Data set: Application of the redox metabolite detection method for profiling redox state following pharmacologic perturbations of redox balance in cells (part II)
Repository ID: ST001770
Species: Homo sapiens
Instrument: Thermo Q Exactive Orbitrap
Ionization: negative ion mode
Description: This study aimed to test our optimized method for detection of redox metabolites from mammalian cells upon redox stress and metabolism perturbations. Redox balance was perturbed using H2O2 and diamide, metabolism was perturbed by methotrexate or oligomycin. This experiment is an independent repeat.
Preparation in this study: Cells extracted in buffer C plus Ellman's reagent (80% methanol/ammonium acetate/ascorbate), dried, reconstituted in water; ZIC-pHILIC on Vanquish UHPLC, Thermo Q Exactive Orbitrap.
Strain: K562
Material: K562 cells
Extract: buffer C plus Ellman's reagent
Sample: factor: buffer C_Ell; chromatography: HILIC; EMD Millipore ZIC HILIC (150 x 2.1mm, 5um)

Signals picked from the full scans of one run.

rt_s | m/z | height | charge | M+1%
820 | 663.117 | 8.6e4 | 1 | 34
820 | 358.010 | 7.9e4 | - | -
821 | 127.004 | 1.7e5 | - | -
821 | 146.046 | 9.0e4 | - | -
823 | 130.088 | 6.2e4 | - | -
823 | 174.041 | 5.6e4 | - | -
826 | 121.030 | 1.0e6 | - | -
826 | 198.004 | 2.2e5 | - | -
826 | 166.023 | 2.0e5 | - | -
830 | 188.940 | 1.1e5 | - | -
830 | 194.952 | 5.6e4 | - | -
831 | 250.948 | 7.0e4 | - | -
834 | 121.030 | 9.1e5 | - | -
834 | 115.077 | 3.2e5 | - | -
834 | 172.971 | 8.0e4 | - | -
834 | 295.034 | 6.6e4 | - | -
836 | 301.051 | 7.2e4 | - | -
836 | 391.041 | 6.4e4 | - | -
837 | 235.079 | 2.0e5 | - | -
837 | 135.971 | 1.4e5 | - | -
837 | 315.046 | 1.3e5 | - | -
837 | 264.952 | 1.1e5 | - | -
837 | 172.958 | 6.6e4 | - | -
839 | 391.181 | 2.3e5 | - | -
839 | 143.072 | 7.8e4 | - | -
841 | 91.022 | 7.3e5 | - | -
841 | 129.020 | 5.3e5 | 1 | 6
841 | 489.158 | 1.2e5 | 1 | 14
841 | 231.948 | 8.3e4 | - | -
841 | 543.170 | 8.1e4 | - | -
841 | 294.135 | 6.8e4 | - | -
841 | 391.168 | 5.9e4 | - | -
841 | 163.025 | 5.8e4 | - | -
842 | 467.176 | 1.5e5 | - | -
843 | 271.082 | 3.9e5 | 1 | 8
843 | 73.030 | 3.4e5 | - | -
843 | 99.009 | 1.8e5 | - | -
843 | 641.291 | 1.6e5 | 1 | 23
843 | 76.970 | 1.2e5 | - | -
843 | 384.193 | 1.0e5 | - | -
